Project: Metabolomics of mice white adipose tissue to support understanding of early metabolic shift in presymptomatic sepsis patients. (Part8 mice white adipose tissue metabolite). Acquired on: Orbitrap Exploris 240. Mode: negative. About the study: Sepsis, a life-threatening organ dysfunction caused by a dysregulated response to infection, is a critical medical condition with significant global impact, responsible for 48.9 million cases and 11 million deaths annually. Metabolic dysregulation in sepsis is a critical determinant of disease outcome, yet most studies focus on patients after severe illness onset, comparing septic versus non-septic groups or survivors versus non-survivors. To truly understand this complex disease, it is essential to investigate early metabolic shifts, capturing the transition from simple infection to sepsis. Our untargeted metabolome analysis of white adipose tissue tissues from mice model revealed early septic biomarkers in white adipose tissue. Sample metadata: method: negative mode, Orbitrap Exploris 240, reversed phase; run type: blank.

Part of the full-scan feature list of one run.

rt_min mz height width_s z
10.04 475.175 4.5e4 6 -
10.04 223.951 4.5e4 40 -
10.04 553.118 4.1e4 8 -
10.04 424.178 3.9e4 7 -
10.04 228.897 3.7e4 11 -
10.04 444.879 3.5e4 5 -
10.05 390.098 6.4e4 3 -
10.05 366.090 6.0e4 3 -
10.05 341.076 6.0e4 4 -
10.05 380.069 5.6e4 3 -
10.05 370.041 5.4e4 3 -
10.05 451.808 3.3e4 4 -
10.05 391.907 2.9e4 7 -
10.05 367.877 2.4e4 12 -
10.06 219.951 1.1e5 36 -
10.06 293.179 5.0e4 34 -
10.06 297.925 4.3e4 36 -
10.06 621.105 3.4e4 5 -
10.06 159.887 3.2e4 18 -
10.06 481.793 3.1e4 4 -
10.06 141.936 2.9e4 21 -
10.08 403.849 4.6e4 25 -
10.08 214.880 3.5e4 9 -
10.08 174.952 3.3e4 34 -
10.08 167.924 3.1e4 6 -
10.08 244.884 2.8e4 6 -
10.08 344.864 2.8e4 18 -
10.08 261.881 2.8e4 9 -
10.08 450.842 2.6e4 12 -
10.09 610.810 5.5e4 165 -
10.09 327.831 5.0e4 83 -
10.09 187.873 3.3e4 4 -
10.09 181.908 3.0e4 6 -
10.09 348.839 2.9e4 11 -
10.10 132.923 4.0e4 11 -
10.10 426.103 3.7e4 40 -
10.10 147.939 3.5e4 20 -
10.10 199.894 3.4e4 5 -
10.10 284.878 3.2e4 14 -
10.10 414.851 3.1e4 6 -
10.11 308.864 4.5e4 16 -
10.11 172.894 4.4e4 27 -
10.11 238.858 3.4e4 28 -
10.11 206.855 2.9e4 9 -
10.12 541.824 4.2e4 36 -
10.12 468.816 3.9e4 61 -
10.12 611.718 3.4e4 11 -
10.12 221.842 3.3e4 22 -
10.12 678.797 2.9e4 6 -
10.13 511.828 6.8e4 24 -
10.13 314.848 4.2e4 10 -
10.13 256.921 4.2e4 15 -
10.13 256.867 3.9e4 3 -
10.13 251.914 3.6e4 6 -
10.13 407.879 3.4e4 10 -
10.13 306.859 3.2e4 6 -
10.13 527.808 2.8e4 12 -
10.14 462.878 7.5e4 20 -
10.14 102.933 7.1e4 7 -
10.14 266.896 4.2e4 7 -
10.14 305.870 3.6e4 9 -
10.14 275.880 3.5e4 6 -
10.14 598.780 3.1e4 4 -
10.14 318.872 2.6e4 7 -
10.15 398.887 3.6e4 9 -
10.15 394.818 3.4e4 11 -
10.15 166.994 3.2e4 21 -
10.15 117.000 2.7e4 9 -
10.15 186.114 2.7e4 4 -
10.15 402.851 2.5e4 6 -
10.16 142.929 3.3e4 14 -
10.16 778.712 3.3e4 10 -
10.16 230.905 3.1e4 5 -
10.16 290.890 3.0e4 9 -
10.16 174.865 2.8e4 5 -
10.16 602.765 2.7e4 13 -
10.18 175.962 6.3e4 24 -
10.18 165.894 3.3e4 7 -
10.18 749.686 3.1e4 4 -
10.18 199.851 2.6e4 6 -
10.19 209.919 4.2e4 15 -
10.20 251.938 3.7e4 13 -
10.20 214.880 3.4e4 3 -
10.20 522.776 3.3e4 7 -
10.20 437.814 3.1e4 13 -
10.21 102.934 8.3e4 3 -
10.21 147.942 4.1e4 23 -
10.21 216.870 3.9e4 40 -
10.21 228.897 3.7e4 24 -
10.21 598.854 3.6e4 11 -
10.21 488.808 2.7e4 27 -
10.21 472.812 2.7e4 11 -
10.23 748.724 2.5e4 3 -
10.24 576.863 3.8e4 26 -
10.24 202.929 3.5e4 15 -
10.24 606.788 2.8e4 12 -
10.25 149.004 5.0e4 112 -
10.25 538.826 4.3e4 20 -
10.25 274.960 3.6e4 8 -
10.25 538.801 3.4e4 18 -
10.25 347.841 3.3e4 22 -
10.25 414.851 3.1e4 7 -
10.25 302.874 3.1e4 6 -
10.25 348.839 3.1e4 10 -
10.26 83.931 4.3e4 29 -
10.26 189.940 3.3e4 9 -
10.26 276.896 3.0e4 15 -
10.26 131.944 2.8e4 11 -
10.27 100.953 3.4e4 21 -
10.27 455.787 2.7e4 13 -
10.28 101.981 3.7e4 46 -
10.28 138.899 3.2e4 4 -
10.28 744.784 3.0e4 5 -
10.28 550.799 2.9e4 6 -
10.30 102.934 9.2e4 7 -
10.30 219.949 8.6e4 6 -
10.30 392.894 3.7e4 7 -
10.30 204.897 3.7e4 9 -
10.30 256.867 3.6e4 9 -
10.30 621.766 3.0e4 7 -
10.31 297.925 4.4e4 16 -
10.31 214.880 3.6e4 4 -
10.31 507.876 3.4e4 13 -
10.31 299.259 3.4e4 5 -
10.31 203.074 3.0e4 10 -
10.32 483.792 3.2e4 3 -
10.32 182.902 3.2e4 11 -
10.32 260.902 2.8e4 6 -
10.33 119.033 4.1e4 7 -
10.33 434.153 3.7e4 10 -
10.33 678.796 3.2e4 9 -
10.33 318.891 2.6e4 5 -
10.34 178.904 3.7e4 41 -
10.34 184.890 3.5e4 19 -
10.34 159.008 3.5e4 12 -
10.34 404.954 3.2e4 20 -
10.34 398.887 2.8e4 7 -
10.34 372.900 2.7e4 13 -
10.34 178.961 2.6e4 5 -
10.35 223.901 1.0e5 14 -
10.35 790.696 3.5e4 12 -
10.35 344.864 3.3e4 12 -
10.35 756.740 3.1e4 54 -
10.35 193.997 2.8e4 11 -
10.36 451.808 3.7e4 14 -
10.36 262.858 3.7e4 8 -
10.36 539.825 3.5e4 10 -
10.36 388.890 2.6e4 6 -
10.37 793.691 4.7e4 71 -
10.37 480.811 4.1e4 95 -
10.37 147.939 3.8e4 38 -
10.37 407.879 3.4e4 32 -
10.37 594.838 3.1e4 11 -
10.37 261.901 2.7e4 6 -
10.37 327.906 2.5e4 9 -
10.38 556.720 4.5e4 19 -
10.38 357.922 4.3e4 68 -
10.38 118.993 4.0e4 21 -
10.38 89.941 3.1e4 7 -
10.38 606.787 3.0e4 8 -
10.39 102.933 7.4e4 6 -
10.39 616.768 4.5e4 9 -
10.39 305.910 3.6e4 18 -
10.39 218.952 3.5e4 23 -
10.39 223.951 3.4e4 7 -
10.39 171.947 3.4e4 19 -
10.39 778.711 3.1e4 9 -
10.39 598.780 2.5e4 6 -
10.40 246.908 3.3e4 9 -
10.40 319.890 3.1e4 8 -
10.40 394.817 3.0e4 4 -
10.40 244.884 2.9e4 5 -
10.40 167.924 2.9e4 7 -
10.40 189.940 2.7e4 5 -
10.40 472.812 2.5e4 4 -
10.42 418.846 3.9e4 5 -
10.42 166.994 3.6e4 48 -
10.42 608.736 3.5e4 11 -
10.42 598.854 3.3e4 21 -
10.42 148.939 2.7e4 10 -
10.43 201.867 3.8e4 11 -
10.43 181.907 3.0e4 24 -
10.43 494.816 3.0e4 8 -
10.44 544.819 4.9e4 180 -
10.44 312.836 4.9e4 5 -
10.44 690.750 4.3e4 22 -
10.44 251.915 4.1e4 13 -
10.44 157.863 3.7e4 24 -
10.44 525.773 3.0e4 6 -
10.45 414.851 4.4e4 19 -
10.45 256.868 4.0e4 69 -
10.45 147.935 3.7e4 19 -
10.45 141.936 3.6e4 18 -
10.45 117.000 3.2e4 5 -
10.45 602.765 2.9e4 13 -
10.45 482.811 2.7e4 3 -
10.45 321.872 2.6e4 6 -
10.46 102.934 7.8e4 8 -
10.46 342.825 2.8e4 7 -
10.46 236.880 2.5e4 5 -
10.47 766.695 3.2e4 28 -
10.47 535.807 3.1e4 19 -
10.48 251.938 4.6e4 14 -
10.48 236.920 4.2e4 61 -
10.48 308.864 3.6e4 16 -
10.48 130.984 2.8e4 20 -
10.48 621.766 2.5e4 5 -
10.49 212.921 5.3e4 15 -
10.49 348.839 4.0e4 37 -
10.49 522.776 3.6e4 11 -
10.49 178.961 3.4e4 5 -
10.49 592.763 2.5e4 8 -
10.50 426.103 2.9e4 3 -
10.50 154.974 2.7e4 5 -
10.52 690.749 4.5e4 5 -
10.52 594.838 3.0e4 6 -
10.52 679.706 2.6e4 12 -
10.53 318.798 5.0e4 42 -
10.53 260.902 3.0e4 15 -
10.53 130.940 2.6e4 9 -
10.54 276.896 3.5e4 6 -
10.54 320.833 3.5e4 8 -
10.54 202.929 3.3e4 7 -
10.54 367.877 3.2e4 4 -
10.54 167.924 2.8e4 9 -
10.55 324.908 3.9e4 10 -
10.55 159.008 3.0e4 8 -
10.56 156.895 4.3e4 22 -
10.56 474.781 4.1e4 76 -
10.56 327.906 3.9e4 11 -
10.57 518.831 4.7e4 41 -
10.58 450.842 3.0e4 5 -
10.58 321.889 2.5e4 5 -
10.59 462.878 7.1e4 11 -
10.59 488.778 3.0e4 18 -
10.59 100.953 3.0e4 5 -
10.60 175.962 6.3e4 18 -
10.60 778.711 3.9e4 17 -
10.60 201.866 3.8e4 3 -
10.60 118.993 3.7e4 15 -
10.60 147.947 3.7e4 18 -
10.60 561.865 3.4e4 5 -
10.60 330.899 3.2e4 9 -
10.60 199.851 3.2e4 5 -
10.60 532.809 3.0e4 5 -
10.60 312.837 2.9e4 5 -
10.60 403.849 2.9e4 16 -
10.60 117.000 2.7e4 4 -
10.61 519.778 4.0e4 34 -
10.61 517.779 3.2e4 7 -
10.61 246.908 2.9e4 11 -
10.61 218.868 2.9e4 6 -
10.61 181.907 2.8e4 5 -
10.61 129.933 2.6e4 8 -
10.63 515.823 4.9e4 47 -
10.63 673.743 4.4e4 66 -
10.63 346.863 4.2e4 74 -
10.63 159.887 3.9e4 11 -
10.63 184.890 3.3e4 5 -
10.63 314.848 3.2e4 5 -
10.63 306.908 3.1e4 30 -
10.63 347.841 3.0e4 12 -
10.63 293.178 2.8e4 7 -
10.63 209.929 2.7e4 14 -
10.63 208.977 2.7e4 4 -
10.64 174.926 5.3e4 93 -
10.64 496.790 4.4e4 116 -
10.64 538.826 3.9e4 7 -
10.64 616.769 3.9e4 4 -
10.64 557.814 3.1e4 5 -
10.64 525.771 2.9e4 8 -
10.65 209.919 5.0e4 7 -
10.65 384.874 4.4e4 40 -
10.66 219.950 9.6e4 13 -
10.66 738.767 5.2e4 135 -
10.66 365.884 4.0e4 47 -
10.67 557.871 3.6e4 9 -
10.67 206.855 3.4e4 55 -
10.67 173.876 3.4e4 5 -
10.67 611.717 3.3e4 7 -
10.67 576.863 2.8e4 6 -
10.68 274.960 4.6e4 24 -
10.68 270.971 4.5e4 64 -
10.68 617.768 3.9e4 37 -
10.68 187.097 3.5e4 17 -
10.68 330.899 3.5e4 14 -
10.68 748.723 3.2e4 7 -
10.68 344.864 3.2e4 15 -
10.68 321.872 3.2e4 14 -
10.69 102.934 8.1e4 5 -
10.69 233.890 4.6e4 147 -
10.69 450.842 3.9e4 14 -
10.69 251.938 3.6e4 20 -
10.69 790.695 3.4e4 14 -
10.69 276.896 3.3e4 9 -
10.69 343.893 3.1e4 20 -
10.69 119.033 2.6e4 9 -
10.69 170.833 2.6e4 6 -
10.69 606.787 2.5e4 5 -
10.70 468.816 4.6e4 45 -
10.70 224.909 4.1e4 16 -
10.70 594.838 3.9e4 16 -
10.70 117.000 3.3e4 5 -
10.70 114.949 3.1e4 20 -
10.70 256.921 3.1e4 16 -
10.70 141.868 2.9e4 6 -
10.71 342.854 4.7e4 233 -
10.71 176.949 4.0e4 56 -
10.71 156.895 3.6e4 11 -
10.72 489.825 4.8e4 95 -
10.72 159.887 4.0e4 4 -
10.73 464.164 4.4e4 106 -
10.73 394.818 4.1e4 31 -
10.75 690.750 4.0e4 11 -
10.76 244.884 2.6e4 3 -
10.77 235.827 4.1e4 4 -
10.77 538.801 3.1e4 18 -
10.77 500.784 2.9e4 6 -
10.77 230.905 2.9e4 7 -
10.77 494.816 2.8e4 6 -
10.78 159.008 3.6e4 18 -
10.78 306.860 2.6e4 15 -
10.79 172.894 3.9e4 42 -
10.79 333.864 2.6e4 7 -
10.79 339.858 2.6e4 6 -
10.79 120.908 2.5e4 5 -
10.80 462.878 7.4e4 23 -
10.80 312.172 3.8e4 34 -
10.80 522.777 3.6e4 12 -
10.80 182.902 3.4e4 17 -
10.80 402.851 3.0e4 16 -
10.80 171.947 2.7e4 12 -
10.81 321.211 9.7e4 4 -
10.81 556.720 4.2e4 53 -
10.81 372.900 3.6e4 14 -
10.82 121.923 5.7e4 28 -
10.82 288.936 3.9e4 97 -
10.82 308.864 3.7e4 6 -
10.82 403.849 3.6e4 20 -
10.82 123.911 3.5e4 7 -
10.83 146.884 3.7e4 90 -
10.83 598.855 3.5e4 10 -
10.83 162.934 3.4e4 16 -
10.83 214.880 3.1e4 24 -
10.83 141.868 3.0e4 5 -
10.83 477.778 2.9e4 16 -
10.83 208.923 2.9e4 7 -
10.83 165.894 2.5e4 3 -
10.84 223.902 1.1e5 5 -
10.84 102.934 8.8e4 9 -
10.84 557.337 8.0e4 5 -
10.84 357.922 4.4e4 17 -
10.84 328.890 3.2e4 21 -
10.84 538.826 3.1e4 9 -
10.84 314.848 2.8e4 7 -
10.86 309.857 4.3e4 112 -
10.86 324.908 3.7e4 18 -
10.86 404.955 3.5e4 5 -
10.86 481.793 3.1e4 9 -
10.86 535.807 2.8e4 9 -
10.86 246.908 2.5e4 4 -
10.87 452.923 3.9e4 34 -
10.87 131.944 3.1e4 16 -
10.88 305.870 4.0e4 47 -
10.88 527.808 2.8e4 7 -
10.88 432.182 2.7e4 5 -
10.89 191.932 6.7e4 16 -
10.89 390.872 4.3e4 21 -
10.89 417.849 4.1e4 40 -
10.89 667.703 3.3e4 6 -
10.89 191.946 3.0e4 13 -
10.91 102.933 7.8e4 5 -
10.91 173.876 3.5e4 7 -
10.91 209.919 3.5e4 7 -
10.91 454.135 3.4e4 7 -
10.91 114.949 2.7e4 11 -
10.91 293.178 2.6e4 6 -
10.91 191.937 2.5e4 5 -
10.92 221.843 4.2e4 23 -
10.92 778.711 3.7e4 13 -
10.92 181.907 3.5e4 4 -
10.92 320.833 3.3e4 9 -
10.92 579.812 3.3e4 7 -
10.92 157.863 3.2e4 5 -
10.92 344.865 3.0e4 9 -
10.93 284.878 5.1e4 6 -
10.93 174.951 4.2e4 57 -
10.93 285.853 3.7e4 31 -
10.93 306.925 3.6e4 11 -
10.93 488.778 3.1e4 7 -
10.93 259.872 2.7e4 8 -
10.93 142.929 2.6e4 5 -
10.94 312.836 4.6e4 12 -
10.94 201.867 3.5e4 7 -
10.94 297.925 3.5e4 41 -
10.95 601.363 4.5e4 3 -
10.95 162.933 3.6e4 5 -
10.95 147.942 3.2e4 6 -
10.95 408.843 2.4e4 7 -
10.97 238.858 3.8e4 9 -
